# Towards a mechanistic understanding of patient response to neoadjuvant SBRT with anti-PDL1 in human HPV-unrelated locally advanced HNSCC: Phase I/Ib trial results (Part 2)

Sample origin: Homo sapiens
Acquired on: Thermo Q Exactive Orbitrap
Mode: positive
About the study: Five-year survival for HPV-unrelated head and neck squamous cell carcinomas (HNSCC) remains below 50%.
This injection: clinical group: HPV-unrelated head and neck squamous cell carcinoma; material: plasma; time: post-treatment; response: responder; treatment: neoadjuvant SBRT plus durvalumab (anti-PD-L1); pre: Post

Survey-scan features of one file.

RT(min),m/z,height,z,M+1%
1.76,173.081,1.1e5,-,-
1.76,81.045,8.1e4,-,-
1.76,130.522,6.0e4,-,-
1.76,737.507,3.1e5,-,-
1.76,199.096,2.2e5,-,-
1.76,183.020,2.1e5,-,-
1.76,176.143,9.9e4,-,-
1.76,200.012,9.4e4,-,-
1.77,340.259,5.1e5,-,-
1.77,267.143,5.1e5,-,-
1.77,287.100,3.3e5,-,-
1.77,737.728,3.2e5,-,-
1.77,85.078,1.7e5,-,-
1.77,274.180,5.8e5,-,-
1.77,341.217,5.5e5,-,-
1.77,328.233,5.1e5,-,-
1.77,243.134,3.8e5,-,-
1.77,663.959,2.9e5,-,-
1.78,372.259,4.3e5,-,-
1.78,878.462,3.6e5,-,-
1.78,363.198,3.6e5,-,-
1.78,385.243,3.6e5,-,-
1.78,288.195,3.4e5,-,-
1.78,803.188,3.4e5,-,-
1.78,826.757,3.0e5,-,-
1.78,299.045,2.7e5,-,-
1.78,141.091,2.4e5,-,-
1.78,407.224,3.9e5,-,-
1.78,458.123,3.8e5,-,-
1.78,243.063,3.6e5,-,-
1.78,211.115,3.4e5,-,-
1.78,906.797,3.3e5,-,-
1.78,171.138,2.4e5,-,-
1.79,966.444,3.4e5,-,-
1.79,826.815,4.4e5,-,-
1.79,180.065,3.6e5,-,-
1.79,304.190,3.5e5,-,-
1.79,237.169,3.5e5,-,-
1.79,966.500,3.5e5,-,-
1.79,721.043,2.6e5,-,-
1.79,966.331,2.1e5,-,-
1.79,118.065,2.1e5,-,-
1.80,191.106,5.3e5,-,-
1.80,225.088,4.7e5,-,-
1.80,342.248,4.6e5,-,-
1.80,281.195,4.5e5,-,-
1.80,666.426,4.2e5,-,-
1.80,592.353,3.9e5,-,-
1.80,159.117,3.5e5,-,-
1.80,421.146,3.3e5,-,-
1.80,257.149,3.1e5,-,-
1.80,91.505,2.8e5,-,-
1.80,381.154,2.5e5,-,-
1.80,342.230,2.5e5,-,-
1.80,132.034,2.3e5,-,-
1.80,257.167,2.0e5,-,-
1.80,325.222,1.7e5,-,-
1.80,179.106,1.7e5,-,-
1.80,364.243,5.0e5,-,-
1.80,386.274,4.8e5,-,-
1.80,218.978,3.1e5,-,-
1.80,386.256,3.0e5,-,-
1.80,211.144,2.1e5,-,-
1.80,140.991,2.0e5,-,-
1.80,100.510,1.9e5,-,-
1.80,126.972,1.6e5,-,-
1.80,141.959,1.5e5,-,-
1.80,195.102,1.5e5,-,-
1.81,311.155,5.0e5,-,-
1.81,204.123,3.9e5,-,-
1.81,201.112,3.8e5,-,-
1.81,102.034,3.6e5,-,-
1.81,207.101,3.3e5,-,-
1.81,217.979,3.2e5,-,-
1.81,140.996,3.1e5,-,-
1.81,86.096,3.1e5,-,-
1.81,210.112,2.8e5,-,-
1.81,241.104,2.3e5,-,-
1.81,74.096,2.3e5,-,-
1.81,213.983,2.2e5,-,-
1.81,209.078,2.0e5,-,-
1.81,161.096,1.7e5,-,-
1.81,188.979,1.5e5,-,-
1.81,128.951,1.3e5,-,-
1.81,183.102,1.3e5,-,-
1.81,219.976,1.2e5,-,-
1.81,151.096,9.1e4,-,-
1.81,290.978,6.9e4,-,-
1.81,240.180,5.3e5,-,-
1.81,215.983,5.3e5,-,-
1.81,332.243,4.0e5,-,-
1.81,151.075,3.4e5,-,-
1.81,89.507,3.3e5,-,-
1.81,474.326,3.1e5,-,-
1.81,109.022,2.9e5,-,-
1.81,144.957,2.8e5,-,-
1.81,172.956,2.8e5,-,-
1.81,228.007,2.8e5,-,-
1.81,299.148,2.6e5,-,-
1.81,227.175,2.3e5,-,-
1.81,518.353,2.2e5,-,-
1.81,242.982,1.9e5,-,-
1.81,167.013,1.8e5,-,-
1.81,224.011,1.8e5,-,-
1.81,182.012,1.7e5,-,-
1.81,176.953,1.5e5,-,-
1.81,147.548,1.5e5,-,-
1.81,100.513,1.4e5,-,-
1.81,99.959,1.3e5,-,-
1.81,88.076,1.2e5,-,-
1.81,334.911,1.2e5,-,-
1.81,108.023,1.2e5,-,-
1.81,562.379,1.1e5,-,-
1.81,142.991,1.1e5,-,-
1.81,333.913,1.1e5,-,-
1.81,140.951,1.0e5,-,-
1.81,123.040,9.7e4,-,-
1.81,257.138,9.4e4,-,-
1.81,130.008,9.2e4,-,-
1.81,178.949,8.6e4,-,-
1.81,112.967,7.4e4,-,-
1.81,100.967,7.2e4,-,-
1.82,163.075,5.0e5,-,-
1.82,174.957,4.6e5,-,-
1.82,134.060,4.6e5,-,-
1.82,110.522,3.4e5,-,-
1.82,143.981,2.8e5,-,-
1.82,172.975,2.4e5,-,-
1.82,138.995,2.4e5,-,-
1.82,216.123,2.3e5,-,-
1.82,125.060,2.2e5,-,-
1.82,178.991,2.0e5,-,-
1.82,514.264,1.8e5,-,-
1.82,124.956,1.5e5,-,-
1.82,137.987,1.3e5,-,-
1.82,143.107,1.3e5,-,-
1.82,169.537,1.3e5,-,-
1.82,125.972,9.6e4,-,-
1.82,399.177,8.9e4,-,-
1.82,289.980,8.0e4,-,-
1.82,70.492,7.0e4,-,-
1.83,196.017,3.8e5,-,-
1.83,398.326,3.4e5,-,-
1.83,186.221,3.0e5,-,-
1.83,312.216,3.0e5,-,-
1.83,153.993,2.9e5,-,-
1.83,190.979,2.5e5,-,-
1.83,181.988,2.1e5,-,-
1.83,152.995,2.0e5,-,-
1.83,255.159,1.7e5,-,-
1.83,69.045,1.4e5,-,-
1.83,150.996,1.3e5,-,-
1.83,139.018,1.1e5,-,-
1.83,466.313,1.0e5,-,-
1.83,142.987,9.1e4,-,-
1.83,270.040,8.2e4,-,-
1.83,164.136,6.6e4,-,-
1.83,273.169,5.5e5,-,-
1.83,308.206,4.8e5,-,-
1.83,198.017,4.2e5,-,-
1.83,302.232,2.1e5,-,-
1.83,160.984,1.8e5,-,-
1.83,133.530,1.8e5,-,-
1.83,313.162,1.6e5,-,-
1.83,192.976,1.4e5,-,-
1.83,271.165,1.2e5,-,-
1.83,116.524,1.2e5,-,-
1.83,98.014,1.1e5,-,-
1.83,194.975,1.0e5,-,-
1.83,165.091,8.1e4,-,-
1.84,311.019,4.2e5,-,-
1.84,207.017,3.3e5,-,-
1.84,132.035,3.0e5,-,-
1.84,310.022,2.7e5,-,-
1.84,181.086,2.6e5,-,-
1.84,176.028,2.5e5,-,-
1.84,176.527,2.3e5,-,-
1.84,200.013,2.1e5,-,-
1.84,259.117,2.0e5,-,-
1.84,299.110,1.4e5,-,-
1.84,130.522,1.4e5,-,-
1.84,200.070,1.0e5,-,-
1.84,149.060,4.5e5,-,-
1.84,167.070,4.1e5,-,-
1.84,400.290,3.5e5,-,-
1.84,501.126,2.9e5,-,-
1.84,502.124,2.8e5,-,-
1.84,230.102,2.7e5,-,-
1.84,356.264,2.5e5,-,-
1.84,444.316,2.4e5,-,-
1.84,488.342,2.3e5,-,-
1.84,214.144,2.2e5,-,-
1.84,327.086,2.2e5,-,-
1.84,225.112,2.1e5,-,-
1.84,323.034,2.0e5,-,-
1.84,251.185,1.9e5,-,-
1.84,137.096,1.7e5,-,-
1.84,546.353,1.6e5,-,-
1.84,202.217,1.4e5,-,-
1.84,380.256,1.3e5,-,-
1.84,407.279,1.2e5,-,-
1.84,193.122,1.2e5,-,-
1.84,287.056,1.2e5,-,-
1.84,517.345,8.4e4,-,-
1.84,190.050,6.0e4,-,-
1.85,186.059,5.1e5,-,-
1.85,278.196,4.6e5,-,-
1.85,244.011,3.9e5,-,-
1.85,137.133,3.1e5,-,-
1.85,81.045,3.0e5,-,-
1.85,326.032,2.5e5,-,-
1.85,85.065,2.4e5,-,-
1.85,242.011,2.3e5,-,-
1.85,290.054,1.9e5,-,-
1.85,177.054,1.9e5,-,-
1.85,81.070,1.6e5,-,-
1.85,283.038,1.2e5,-,-
1.85,135.117,1.0e5,-,-
1.85,184.560,9.8e4,-,-
1.85,482.083,9.1e4,-,-
1.85,136.112,6.5e4,-,-
1.85,525.180,3.3e5,-,-
1.85,518.194,3.1e5,-,-
1.85,559.161,2.7e5,-,-
1.85,146.118,2.3e5,-,-
1.85,124.076,2.3e5,-,-
1.85,578.140,2.3e5,-,-
1.85,517.192,2.1e5,-,-
1.85,238.145,1.7e5,-,-
1.85,96.081,1.6e5,-,-
1.85,182.558,1.4e5,-,-
1.85,544.169,1.4e5,-,-
1.85,543.170,1.3e5,-,-
1.85,103.050,1.2e5,-,-
1.85,69.069,1.2e5,-,-
1.85,206.572,1.1e5,-,-
1.86,514.186,5.8e5,1,41
1.86,482.295,5.8e5,-,-
1.86,526.183,5.4e5,-,-
1.86,151.112,5.1e5,-,-
1.86,335.078,5.0e5,-,-
1.86,509.233,4.9e5,1,20
1.86,142.086,4.3e5,-,-
1.86,527.182,3.6e5,-,-
1.86,169.122,3.5e5,-,-
1.86,166.045,3.4e5,-,-
1.86,557.165,3.2e5,-,-
1.86,528.183,2.6e5,-,-
1.86,299.127,2.5e5,-,-
1.86,133.101,2.5e5,-,-
1.86,471.277,2.3e5,-,-
1.86,529.181,2.0e5,-,-
1.86,170.081,1.9e5,-,-
1.86,334.077,1.9e5,-,-
1.86,489.227,1.8e5,-,-
1.86,337.077,1.5e5,-,-
1.86,123.117,1.4e5,-,-
1.86,88.112,1.4e5,-,-
1.86,334.186,1.3e5,-,-
1.86,615.082,9.8e4,-,-
1.86,127.112,9.7e4,-,-
1.86,171.100,9.1e4,-,-
1.86,520.339,5.6e5,1,27
1.86,185.059,4.3e5,-,-
1.86,245.009,4.0e5,-,-
1.86,371.110,3.3e5,-,-
1.86,339.162,3.2e5,-,-
1.86,327.216,3.0e5,-,-
1.86,227.127,2.7e5,-,-
1.86,287.033,2.6e5,-,-
1.86,286.035,2.6e5,-,-
1.86,124.087,2.5e5,-,-
1.86,110.522,2.3e5,-,-
1.86,267.120,2.2e5,-,-
1.86,246.006,2.2e5,-,-
1.86,291.195,1.6e5,-,-
1.86,508.376,1.4e5,-,-
1.86,95.060,1.3e5,-,-
1.86,482.324,1.0e5,-,-
1.86,733.556,1.0e5,-,-
1.86,482.360,1.0e5,-,-
1.86,109.101,8.7e4,-,-
1.86,379.215,7.9e4,-,-
1.86,718.280,7.9e4,-,-
1.87,390.071,3.6e5,-,-
1.87,98.984,3.3e5,-,-
1.87,328.248,3.2e5,-,-
1.87,150.128,2.2e5,-,-
1.87,199.169,1.3e5,-,-
1.87,133.033,1.1e5,-,-
1.87,122.096,9.7e4,-,-
1.87,145.122,9.5e4,-,-
1.87,209.117,4.1e5,-,-
1.87,430.100,2.7e5,-,-
1.87,345.227,2.0e5,-,-
1.87,91.504,1.9e5,-,-
1.87,389.073,1.9e5,-,-
1.87,130.533,1.3e5,-,-
1.87,116.524,1.2e5,-,-
1.87,100.513,1.2e5,-,-
1.87,207.159,7.6e4,-,-
1.87,70.492,7.5e4,-,-
1.87,89.068,6.7e4,-,-
1.88,208.073,5.1e5,-,-
1.88,298.177,5.0e5,-,-
1.88,140.011,3.0e5,-,-
1.88,300.199,1.6e5,-,-
1.88,367.209,1.5e5,-,-
1.88,113.517,1.4e5,-,-
1.88,120.025,1.3e5,-,-
1.88,303.180,1.2e5,-,-
1.88,213.983,1.2e5,-,-
1.88,182.012,1.1e5,-,-
1.88,152.995,1.0e5,-,-
1.88,392.131,9.5e4,-,-
1.88,387.176,9.4e4,-,-
1.88,224.011,8.5e4,-,-
1.88,114.517,6.8e4,-,-
1.88,311.661,6.6e4,-,-
1.88,178.949,6.5e4,-,-
1.88,235.133,6.2e4,-,-
1.88,112.967,5.4e4,-,-
1.88,85.078,4.6e4,-,-
1.88,226.012,4.0e5,-,-
1.88,215.983,3.5e5,-,-
1.88,208.015,2.8e5,-,-
1.88,112.520,2.8e5,-,-
1.88,217.979,2.2e5,-,-
1.88,301.164,1.5e5,-,-
1.88,228.007,1.5e5,-,-
1.88,209.013,1.5e5,-,-
1.88,340.248,1.3e5,-,-
1.88,336.201,9.7e4,-,-
1.88,195.101,9.0e4,-,-
1.88,182.022,9.0e4,-,-
1.88,219.976,8.6e4,-,-
1.88,150.996,7.9e4,-,-
1.88,139.018,7.1e4,-,-
1.88,401.216,6.1e4,-,-
1.89,269.135,2.9e5,-,-
1.89,132.035,2.9e5,-,-
1.89,247.154,2.8e5,-,-
1.89,218.978,2.2e5,-,-
1.89,107.070,1.7e5,-,-
1.89,172.956,1.4e5,-,-
1.89,327.992,1.3e5,-,-
1.89,176.952,1.0e5,-,-
1.89,195.020,6.0e4,-,-
1.89,134.530,4.6e4,-,-
1.89,530.134,5.2e5,-,-
1.89,336.053,4.9e5,-,-
1.89,90.507,4.4e5,-,-
1.89,332.057,4.2e5,1,19
1.89,375.085,3.2e5,-,-
1.89,529.136,2.5e5,-,-
1.89,308.206,2.4e5,-,-
1.89,294.029,2.3e5,-,-
1.89,313.162,1.9e5,-,-
1.89,207.101,1.7e5,-,-
1.89,180.159,1.4e5,-,-
1.89,377.080,1.4e5,-,-
1.89,145.101,1.3e5,-,-
1.89,185.114,1.1e5,-,-
1.89,130.086,9.1e4,-,-
1.89,293.031,7.6e4,-,-
1.89,338.051,6.8e4,-,-
1.89,180.102,6.2e4,-,-
1.89,366.264,6.2e4,-,-
1.89,339.053,5.8e4,-,-
1.89,171.138,5.6e4,-,-
1.89,82.998,4.1e4,-,-
1.90,175.954,3.0e5,-,-
1.90,429.152,2.0e5,-,-
1.90,115.086,1.4e5,-,-
1.90,397.204,1.2e5,-,-
1.90,322.186,1.0e5,-,-
1.90,237.112,7.0e4,-,-
1.90,157.122,4.6e4,-,-
1.91,342.263,5.0e5,1,23
1.91,302.214,4.0e5,-,-
1.91,448.113,3.4e5,-,-
1.91,447.115,2.6e5,-,-
1.91,163.075,2.5e5,-,-
1.91,301.284,2.5e5,-,-
1.91,305.159,1.8e5,-,-
1.91,222.149,1.7e5,-,-
1.91,252.122,1.4e5,-,-
1.91,264.268,1.2e5,-,-
1.91,123.964,7.7e4,-,-
1.91,182.018,6.5e4,-,-
1.91,145.127,5.4e4,-,-
1.91,247.166,4.6e4,-,-
1.91,769.592,4.1e4,-,-
1.91,362.103,2.8e5,-,-
1.91,290.269,2.2e5,-,-
1.91,363.218,1.7e5,-,-
1.91,177.127,1.4e5,-,-
1.91,318.300,7.9e4,-,-
1.91,730.593,7.9e4,-,-
1.91,148.987,7.4e4,-,-
